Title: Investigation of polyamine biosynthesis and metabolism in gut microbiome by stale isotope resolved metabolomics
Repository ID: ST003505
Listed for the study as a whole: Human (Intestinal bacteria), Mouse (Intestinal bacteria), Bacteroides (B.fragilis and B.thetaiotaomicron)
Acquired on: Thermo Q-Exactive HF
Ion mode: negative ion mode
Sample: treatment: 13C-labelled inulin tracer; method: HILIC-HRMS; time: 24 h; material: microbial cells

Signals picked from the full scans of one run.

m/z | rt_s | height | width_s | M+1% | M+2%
93.0322 | 584 | 4.7e5 | 4 | - | -
132.0277 | 584 | 2.1e7 | 5 | 7 | 15
192.0310 | 584 | 3.4e6 | 5 | 10 | 4
65.0124 | 584 | 2.2e6 | 1 | - | -
104.0329 | 584 | 2.0e6 | 3 | 4 | -
101.0584 | 584 | 1.8e6 | 5 | - | -
91.0197 | 584 | 1.7e6 | 3 | - | -
61.9862 | 584 | 1.6e6 | 3 | - | -
74.0225 | 584 | 1.4e6 | 2 | 5 | -
68.9936 | 584 | 1.1e6 | 4 | - | -
102.0536 | 584 | 8.5e5 | 13 | 9 | -
110.9828 | 584 | 8.2e5 | 4 | - | -
59.0118 | 584 | 6.9e5 | 3 | - | -
88.0381 | 584 | 6.8e5 | 3 | 4 | 22
239.9980 | 584 | 6.0e5 | 6 | - | -
112.9831 | 584 | 5.2e5 | 3 | - | -
120.0100 | 584 | 4.9e5 | 5 | - | -
87.0428 | 584 | 4.8e5 | 3 | - | -
136.0411 | 585 | 7.4e5 | 4 | - | -
151.0601 | 587 | 5.6e5 | 4 | - | -
65.0124 | 587 | 3.1e6 | 2 | 4 | -
134.0344 | 587 | 2.7e6 | 1 | - | -
61.9863 | 587 | 1.3e6 | 3 | 3 | -
59.0118 | 587 | 8.5e5 | 1 | - | -
132.0277 | 588 | 1.8e7 | 5 | - | -
134.0344 | 588 | 2.8e6 | 1 | - | -
101.0584 | 588 | 1.3e6 | 3 | - | -
115.0740 | 588 | 1.2e6 | 6 | - | -
68.9936 | 588 | 9.6e5 | 2 | - | -
59.0118 | 588 | 5.1e5 | 2 | - | -
131.0801 | 589 | 5.6e5 | 6 | - | -
65.0124 | 590 | 2.0e6 | 2 | - | -
61.9862 | 590 | 1.7e6 | 3 | - | -
68.9936 | 590 | 8.6e5 | 1 | - | -
59.0118 | 590 | 5.4e5 | 2 | - | -
88.0381 | 590 | 5.0e5 | 2 | - | -
91.0197 | 590 | 1.7e6 | 7 | - | -
61.9944 | 590 | 7.6e5 | 3 | - | -
68.9935 | 591 | 1.1e6 | 2 | - | -
131.0801 | 591 | 5.7e5 | 3 | - | -
174.0858 | 592 | 1.3e6 | 7 | 11 | -
134.0344 | 593 | 4.3e6 | 2 | - | -
297.0443 | 593 | 2.1e6 | 2 | - | -
115.0740 | 593 | 1.4e6 | 4 | - | -
165.0383 | 593 | 1.4e6 | 2 | 4 | 9
101.0584 | 593 | 1.2e6 | 1 | - | -
136.0411 | 593 | 1.0e6 | 2 | 15 | -
121.0270 | 593 | 6.4e5 | 3 | - | -
143.1052 | 593 | 5.4e5 | 6 | 9 | -
88.0381 | 593 | 5.3e5 | 3 | - | -
135.0378 | 593 | 2.1e7 | 2 | 0 | 1
131.0801 | 593 | 1.2e6 | 1 | 7 | -
171.1364 | 593 | 9.8e5 | 2 | 10 | -
59.0118 | 593 | 5.3e5 | 5 | - | -
115.0012 | 593 | 5.2e5 | 2 | 4 | 9
177.0482 | 595 | 8.5e6 | 7 | - | -
178.0516 | 595 | 4.1e6 | 7 | - | -
61.9862 | 595 | 1.6e6 | 3 | - | -
132.0551 | 595 | 5.5e5 | 2 | - | -
179.0549 | 595 | 1.8e7 | 7 | 3 | -
176.0449 | 595 | 1.7e7 | 7 | - | -
174.0382 | 595 | 9.4e6 | 7 | 19 | 1
91.0197 | 595 | 1.7e6 | 3 | - | -
61.9944 | 595 | 8.3e5 | 4 | - | -
134.0344 | 597 | 3.6e6 | 2 | - | -
133.0311 | 597 | 2.0e6 | 10 | - | -
112.0380 | 597 | 7.2e5 | 6 | - | -
91.0197 | 599 | 1.4e6 | 2 | - | -
177.0482 | 599 | 7.0e6 | 4 | - | -
134.0344 | 599 | 2.9e6 | 2 | - | -
132.0551 | 599 | 5.0e5 | 2 | - | -
117.0169 | 600 | 5.7e5 | 2 | - | -
135.0378 | 601 | 1.7e7 | 4 | - | -
134.0344 | 601 | 3.6e6 | 2 | - | -
91.0197 | 601 | 2.7e6 | 3 | - | -
65.0124 | 601 | 2.2e6 | 3 | - | -
61.9862 | 601 | 1.8e6 | 4 | 2 | 1
101.0584 | 601 | 1.7e6 | 3 | - | -
133.0311 | 601 | 1.5e6 | 5 | - | -
68.9936 | 601 | 1.4e6 | 3 | - | -
88.0381 | 601 | 7.2e5 | 8 | - | -
59.0118 | 601 | 6.2e5 | 4 | - | -
93.0322 | 601 | 5.8e5 | 5 | 3 | -
180.0583 | 601 | 5.5e5 | 2 | - | -
132.0551 | 601 | 4.9e5 | 1 | - | -
91.0197 | 602 | 1.1e6 | 2 | - | -
133.0311 | 603 | 7.8e5 | 4 | - | -
65.0124 | 605 | 1.8e6 | 5 | - | -
101.0584 | 605 | 1.2e6 | 4 | - | -
117.0169 | 605 | 1.1e6 | 9 | - | -
61.9863 | 605 | 9.7e5 | 3 | - | -
68.9936 | 605 | 9.7e5 | 4 | - | -
115.0740 | 605 | 9.1e5 | 3 | 7 | -
59.0118 | 605 | 5.4e5 | 5 | 7 | -
87.0428 | 605 | 5.1e5 | 10 | - | -
115.0740 | 606 | 7.8e5 | 4 | - | -
132.0277 | 607 | 4.3e6 | 3 | - | -
60.9911 | 608 | 2.0e7 | 1 | - | -
147.0273 | 609 | 2.3e6 | 3 | - | -
341.1057 | 609 | 2.1e6 | 10 | 13 | -
91.0197 | 609 | 9.3e5 | 4 | - | -
129.0168 | 609 | 4.7e5 | 2 | - | -
112.0380 | 611 | 6.4e6 | 7 | - | -
61.9862 | 611 | 1.2e6 | 11 | - | -
60.9911 | 611 | 2.1e7 | 2 | - | -
91.0197 | 613 | 1.4e6 | 3 | - | -
117.0169 | 613 | 1.3e6 | 6 | - | -
101.0584 | 613 | 1.1e6 | 3 | - | -
129.0168 | 613 | 9.2e5 | 2 | - | -
115.0740 | 613 | 9.0e5 | 6 | - | -
68.9935 | 613 | 7.5e5 | 1 | - | -
165.0383 | 613 | 6.8e5 | 6 | - | -
135.0378 | 613 | 5.6e5 | 3 | - | -
68.9936 | 614 | 8.4e5 | 3 | - | -
165.0384 | 615 | 4.9e5 | 1 | - | -
101.0585 | 616 | 1.1e6 | 2 | - | -
129.0169 | 616 | 1.5e6 | 4 | - | -
191.0187 | 616 | 7.1e5 | 10 | - | -
113.0413 | 616 | 6.5e5 | 3 | 7 | -
192.0111 | 616 | 5.0e5 | 6 | 6 | -
91.0197 | 617 | 2.0e6 | 4 | - | -
101.0584 | 617 | 1.5e6 | 4 | 5 | -
61.9863 | 617 | 1.3e6 | 3 | - | -
68.9936 | 617 | 1.0e6 | 1 | - | -
61.9944 | 617 | 7.2e5 | 2 | - | -
86.0225 | 617 | 4.8e5 | 2 | - | -
87.0428 | 617 | 4.7e5 | 5 | 4 | -
93.0322 | 617 | 4.5e5 | 4 | 7 | -
190.0154 | 617 | 1.0e7 | 11 | - | -
112.0380 | 617 | 1.0e7 | 3 | - | -
147.0274 | 617 | 7.0e6 | 3 | 6 | -
171.0038 | 617 | 3.4e6 | 7 | 4 | 2
167.9769 | 617 | 2.0e6 | 8 | 3 | -
65.0124 | 617 | 1.8e6 | 2 | 4 | -
120.0100 | 617 | 7.2e5 | 7 | - | -
165.0383 | 617 | 7.0e5 | 4 | - | -
146.0256 | 617 | 6.7e5 | 4 | - | -
59.0118 | 617 | 5.7e5 | 3 | - | -
114.0447 | 617 | 4.5e5 | 4 | - | -
381.0398 | 617 | 6.7e5 | 3 | - | -
68.9936 | 618 | 5.2e5 | 1 | - | -
61.9862 | 619 | 6.6e5 | 1 | - | -
147.0273 | 619 | 3.5e6 | 3 | - | -
166.9911 | 620 | 2.1e7 | 3 | - | -
68.9935 | 620 | 6.5e5 | 2 | - | -
91.0197 | 621 | 1.1e6 | 3 | - | -
129.0168 | 621 | 8.9e5 | 3 | - | -
61.9862 | 621 | 1.3e6 | 5 | - | -
117.0168 | 621 | 6.6e5 | 1 | - | -
61.9944 | 621 | 4.9e5 | 1 | - | -
241.0098 | 623 | 2.0e6 | 6 | 5 | 1
129.0168 | 623 | 2.0e6 | 5 | 5 | -
240.0177 | 623 | 1.4e6 | 6 | 11 | 8
120.0100 | 623 | 1.2e6 | 5 | - | -
68.9936 | 623 | 1.1e6 | 3 | - | -
115.0740 | 623 | 9.1e5 | 6 | - | -
165.0383 | 623 | 8.1e5 | 14 | - | -
167.9768 | 623 | 6.0e5 | 3 | - | -
171.1364 | 623 | 5.8e5 | 14 | - | -
323.0256 | 623 | 5.4e5 | 5 | 12 | 12
151.9820 | 623 | 5.1e5 | 6 | - | -
91.0197 | 624 | 2.0e6 | 3 | - | -
101.0584 | 624 | 1.6e6 | 2 | - | -
59.0118 | 624 | 6.5e5 | 4 | 6 | -
93.0322 | 624 | 5.0e5 | 3 | 6 | -
239.0140 | 625 | 2.4e7 | 6 | - | -
68.9936 | 625 | 6.8e5 | 2 | - | -
112.0380 | 627 | 2.3e6 | 2 | - | -
68.9936 | 627 | 8.3e5 | 2 | - | -
148.0307 | 627 | 4.8e5 | 2 | - | -
129.0168 | 628 | 1.2e6 | 1 | - | -
147.0273 | 629 | 8.6e6 | 2 | - | -
117.0169 | 629 | 1.5e6 | 4 | - | -
112.0380 | 629 | 1.4e6 | 1 | - | -
68.9935 | 629 | 7.4e5 | 1 | - | -
59.0118 | 629 | 5.7e5 | 5 | - | -
129.0168 | 631 | 2.2e6 | 3 | 5 | 2
147.0274 | 632 | 1.0e7 | 5 | 5 | 2
167.9945 | 632 | 2.3e6 | 4 | 3 | 1
275.1224 | 632 | 1.0e6 | 5 | - | -
117.0169 | 632 | 2.0e6 | 3 | 11 | 25
65.0124 | 632 | 1.8e6 | 3 | - | -
68.9936 | 632 | 9.1e5 | 3 | - | -
59.0118 | 632 | 5.8e5 | 3 | - | -
117.0169 | 633 | 1.7e6 | 1 | 12 | -
91.0197 | 633 | 1.6e6 | 4 | 2 | -
61.9862 | 634 | 1.6e6 | 3 | - | -
103.0013 | 634 | 4.8e5 | 1 | 15 | -
122.0223 | 634 | 4.5e5 | 9 | 8 | -
129.0168 | 636 | 1.7e6 | 2 | - | -
65.0124 | 636 | 1.3e6 | 2 | - | -
101.0584 | 636 | 1.2e6 | 7 | - | -
115.0740 | 636 | 8.4e5 | 7 | - | -
68.9936 | 636 | 7.4e5 | 5 | - | -
112.0380 | 636 | 6.2e5 | 6 | - | -
91.0197 | 636 | 1.7e6 | 5 | - | -
167.9945 | 637 | 1.5e6 | 4 | - | -
147.0274 | 638 | 4.1e6 | 3 | - | -
117.0169 | 638 | 6.9e5 | 2 | - | -
61.9943 | 638 | 6.3e5 | 3 | - | -
61.9862 | 638 | 1.4e6 | 2 | - | -
145.0117 | 640 | 9.6e5 | 8 | - | -
101.0584 | 641 | 8.8e5 | 4 | - | -
68.9935 | 641 | 6.0e5 | 3 | - | -
60.9910 | 644 | 2.1e7 | 2 | - | -
68.9935 | 645 | 4.7e5 | 2 | - | -
60.9911 | 646 | 1.9e7 | 1 | - | -
273.9495 | 646 | 1.6e6 | 2 | 4 | 12
165.0383 | 646 | 7.0e5 | 13 | - | -
171.1364 | 646 | 5.1e5 | 17 | - | -
193.0327 | 646 | 5.0e5 | 14 | 7 | -
147.0273 | 646 | 4.7e5 | 2 | 5 | 33
166.9911 | 647 | 2.3e7 | 6 | 4 | -
145.0117 | 647 | 1.5e6 | 4 | 8 | 14
65.0124 | 647 | 9.9e5 | 5 | - | -
115.0740 | 647 | 7.5e5 | 7 | - | -
68.9936 | 647 | 6.5e5 | 2 | - | -
61.9862 | 647 | 1.7e6 | 2 | - | -
101.0584 | 647 | 8.9e5 | 4 | - | -
61.9862 | 648 | 8.2e5 | 2 | - | -
68.9935 | 649 | 4.9e5 | 2 | - | -
60.9910 | 650 | 1.6e7 | 2 | 2 | -
60.9910 | 650 | 1.9e7 | 2 | - | -
166.9911 | 650 | 1.8e7 | 1 | - | -
61.9945 | 651 | 4.9e5 | 2 | - | -
166.9911 | 651 | 2.2e7 | 2 | 4 | -
145.0117 | 651 | 6.4e5 | 1 | - | -
61.9862 | 652 | 2.3e6 | 2 | 2 | 1
101.0584 | 652 | 1.5e6 | 2 | 6 | -
65.0124 | 652 | 1.5e6 | 1 | 4 | -
61.9944 | 652 | 1.0e6 | 1 | - | -
68.9936 | 652 | 9.1e5 | 2 | - | -
115.0740 | 652 | 8.1e5 | 3 | - | -
84.0068 | 652 | 5.9e5 | 1 | 4 | 5
59.0118 | 652 | 5.3e5 | 2 | 6 | 6
100.0203 | 652 | 4.6e5 | 1 | - | -
87.0428 | 652 | 4.5e5 | 2 | - | -
91.0197 | 652 | 2.4e6 | 1 | 2 | 3
60.9910 | 653 | 2.0e7 | 2 | - | -
91.0197 | 654 | 1.2e6 | 2 | - | -
91.0197 | 656 | 2.2e6 | 2 | 2 | 2
96.9672 | 656 | 2.2e6 | 1 | - | -
61.9862 | 656 | 2.0e6 | 5 | - | -
101.0584 | 656 | 1.6e6 | 2 | 6 | -
144.0099 | 656 | 1.1e6 | 5 | - | -
68.9936 | 656 | 9.9e5 | 3 | - | -
61.9943 | 656 | 9.2e5 | 1 | - | -
59.0118 | 656 | 5.5e5 | 3 | - | -
65.0124 | 657 | 1.6e6 | 3 | - | -
100.0202 | 657 | 7.3e5 | 1 | - | -
93.0322 | 657 | 4.7e5 | 3 | 6 | -
78.9568 | 657 | 4.4e5 | 1 | - | -
96.9672 | 658 | 4.4e6 | 3 | - | -
165.0383 | 658 | 6.8e5 | 7 | - | -
60.9910 | 658 | 1.8e7 | 3 | - | -
133.0117 | 659 | 3.7e6 | 3 | - | -
60.9910 | 660 | 2.0e7 | 1 | 0 | -
78.9568 | 660 | 1.5e6 | 2 | - | -
61.9945 | 660 | 6.3e5 | 2 | - | -
248.9000 | 660 | 1.3e6 | 9 | - | -
91.0197 | 661 | 2.0e6 | 3 | - | -
61.9862 | 661 | 1.4e6 | 2 | - | -
96.9672 | 662 | 1.8e7 | 2 | - | -
78.9568 | 662 | 2.5e6 | 3 | - | -
91.0197 | 662 | 1.6e6 | 1 | - | -
68.9936 | 662 | 7.9e5 | 4 | - | -
133.0118 | 662 | 5.8e6 | 2 | - | -
60.9910 | 663 | 2.2e7 | 1 | 2 | -
96.9672 | 663 | 1.2e7 | 1 | - | -
134.0151 | 664 | 4.9e5 | 6 | - | -
68.9936 | 664 | 6.7e5 | 2 | - | -
115.0012 | 664 | 5.2e5 | 3 | - | -
68.9935 | 666 | 8.5e5 | 1 | - | -
91.0197 | 667 | 2.0e6 | 3 | - | -
61.9862 | 667 | 1.7e6 | 2 | - | -
101.0584 | 667 | 1.5e6 | 3 | - | -
98.0223 | 667 | 5.8e5 | 3 | - | -
84.0068 | 667 | 5.5e5 | 2 | - | -
93.0322 | 667 | 4.5e5 | 3 | - | -
133.0117 | 667 | 1.2e7 | 3 | 8 | -
183.9717 | 667 | 2.0e6 | 2 | 4 | 9
115.0740 | 667 | 1.0e6 | 3 | 7 | -
263.9109 | 667 | 8.6e5 | 2 | - | -
194.9439 | 667 | 2.1e7 | 2 | 0 | 2
176.9333 | 667 | 9.1e6 | 2 | - | -
292.9208 | 667 | 4.5e6 | 2 | - | -
297.0444 | 667 | 2.3e6 | 2 | - | -
171.1364 | 667 | 1.0e6 | 2 | 12 | -
136.0218 | 667 | 6.9e5 | 2 | 8 | -
115.0012 | 667 | 6.5e5 | 2 | 9 | -
259.0199 | 667 | 5.0e5 | 2 | - | -
298.0433 | 667 | 4.9e5 | 2 | - | -
78.9568 | 668 | 5.9e6 | 3 | - | -
65.0124 | 668 | 2.0e6 | 2 | 3 | -
209.9969 | 668 | 1.3e6 | 2 | - | -
68.9935 | 668 | 1.1e6 | 1 | - | -
59.0118 | 668 | 7.9e5 | 2 | - | -
98.9714 | 668 | 4.5e5 | 2 | - | -
166.9911 | 669 | 2.3e7 | 1 | - | -
61.9862 | 670 | 1.6e6 | 1 | - | -
101.0584 | 670 | 1.3e6 | 1 | - | -
61.9943 | 670 | 9.6e5 | 1 | - | -
84.0068 | 670 | 4.9e5 | 1 | - | -
134.0151 | 671 | 6.0e5 | 2 | - | -
61.9862 | 672 | 2.3e6 | 1 | - | -
84.0068 | 672 | 8.0e5 | 1 | - | -
61.9862 | 673 | 2.1e6 | 1 | - | -
101.0584 | 673 | 1.4e6 | 2 | - | -
59.0118 | 673 | 5.2e5 | 1 | - | -
78.9568 | 674 | 5.5e6 | 2 | - | -
91.0197 | 674 | 2.1e6 | 2 | - | -
65.0124 | 674 | 1.5e6 | 2 | - | -
68.9936 | 674 | 1.0e6 | 2 | - | -
121.0270 | 674 | 5.6e5 | 4 | - | -
231.9388 | 674 | 1.7e7 | 2 | 2 | 13
133.0118 | 674 | 1.6e7 | 2 | 8 | 6
241.9773 | 674 | 1.3e6 | 1 | 6 | 11
112.9348 | 674 | 1.1e6 | 2 | - | -
115.0012 | 674 | 1.1e6 | 2 | - | -
136.0218 | 674 | 8.3e5 | 1 | - | -
143.1052 | 674 | 5.5e5 | 2 | 13 | -
390.8969 | 674 | 5.2e5 | 2 | - | -
119.9736 | 674 | 4.5e5 | 1 | - | -
62.9952 | 676 | 8.0e5 | 1 | - | -
78.9568 | 676 | 4.8e6 | 1 | - | -
91.0197 | 676 | 2.7e6 | 1 | - | -
68.9935 | 676 | 1.1e6 | 3 | - | -
84.0068 | 676 | 8.8e5 | 1 | - | -
78.9567 | 677 | 3.4e6 | 1 | - | -
91.0197 | 678 | 3.5e6 | 2 | - | -
61.9863 | 678 | 3.0e6 | 2 | - | -
101.0584 | 678 | 2.0e6 | 2 | 5 | -
65.0124 | 678 | 1.6e6 | 3 | - | -
61.9944 | 678 | 1.5e6 | 1 | - | -
115.0740 | 678 | 1.1e6 | 5 | - | -
93.0322 | 678 | 6.0e5 | 2 | - | -
87.0428 | 678 | 5.9e5 | 2 | 4 | -
59.0118 | 678 | 5.6e5 | 2 | - | -
88.9857 | 678 | 5.5e5 | 2 | - | -
101.0584 | 682 | 1.6e6 | 3 | - | -
68.9936 | 682 | 1.1e6 | 2 | - | -
59.0118 | 682 | 5.4e5 | 4 | 5 | -
176.9333 | 682 | 4.4e6 | 3 | - | -
91.0197 | 682 | 2.9e6 | 4 | 2 | -
241.9773 | 682 | 2.0e6 | 4 | 5 | -
115.0740 | 682 | 1.2e6 | 4 | - | -
133.0123 | 683 | 9.3e5 | 1 | - | -
62.9952 | 683 | 8.5e5 | 3 | - | -
297.0444 | 684 | 2.2e6 | 4 | - | -
65.0124 | 684 | 1.6e6 | 3 | - | -
115.0740 | 684 | 1.5e6 | 3 | - | -
143.1052 | 684 | 5.9e5 | 3 | - | -
289.0304 | 684 | 4.8e5 | 3 | 12 | 4
194.9346 | 684 | 4.6e5 | 5 | - | -
152.9837 | 684 | 4.6e5 | 6 | - | -
78.9568 | 685 | 3.5e6 | 4 | - | -
91.0197 | 685 | 3.1e6 | 3 | - | -
101.0584 | 685 | 1.5e6 | 3 | - | -
61.9944 | 685 | 1.4e6 | 1 | - | -
93.0322 | 685 | 4.6e5 | 2 | - | -
61.9862 | 685 | 2.8e6 | 2 | 2 | -
68.9936 | 685 | 1.1e6 | 2 | - | -
84.0068 | 685 | 7.6e5 | 3 | - | -
87.0428 | 685 | 6.0e5 | 6 | - | -
88.9857 | 685 | 4.9e5 | 4 | - | -
61.9944 | 685 | 1.1e6 | 1 | - | -
65.0124 | 688 | 1.4e6 | 1 | - | -
61.9862 | 688 | 2.5e6 | 1 | - | -
101.0584 | 688 | 1.4e6 | 1 | - | -
88.9857 | 688 | 5.4e5 | 1 | - | -
93.0322 | 688 | 5.1e5 | 1 | - | -
59.0118 | 688 | 4.8e5 | 1 | - | -
96.9672 | 688 | 1.7e7 | 1 | - | -
133.0118 | 688 | 9.4e5 | 6 | - | -
152.9838 | 688 | 8.4e5 | 2 | - | -
121.0270 | 688 | 5.1e5 | 5 | - | -
96.9672 | 689 | 2.3e7 | 1 | - | -
91.0197 | 689 | 2.8e6 | 1 | - | -
78.9568 | 689 | 2.8e6 | 1 | - | -
61.9862 | 689 | 2.3e6 | 1 | - | -
101.0584 | 689 | 1.6e6 | 1 | - | -
68.9936 | 689 | 1.0e6 | 1 | - | -
88.9857 | 689 | 5.1e5 | 1 | - | -
93.0322 | 689 | 5.1e5 | 1 | - | -
87.0428 | 689 | 4.5e5 | 1 | - | -
61.9944 | 690 | 1.1e6 | 1 | - | -
91.0197 | 691 | 5.2e6 | 2 | 2 | 3
78.9568 | 691 | 4.7e6 | 1 | - | -
61.9862 | 691 | 3.2e6 | 1 | 2 | -
101.0584 | 691 | 2.5e6 | 2 | - | -
65.0124 | 691 | 2.1e6 | 1 | - | -
68.9935 | 691 | 1.8e6 | 1 | - | -
115.0740 | 691 | 1.7e6 | 3 | - | -
121.0270 | 691 | 6.0e5 | 3 | 11 | -
143.1052 | 691 | 5.9e5 | 3 | 12 | -
78.9568 | 692 | 3.2e6 | 4 | - | -
96.9672 | 693 | 2.3e7 | 1 | - | -
199.9667 | 693 | 1.0e7 | 6 | 3 | 8
292.9208 | 693 | 9.1e5 | 6 | - | -
152.9838 | 693 | 9.0e5 | 4 | - | -
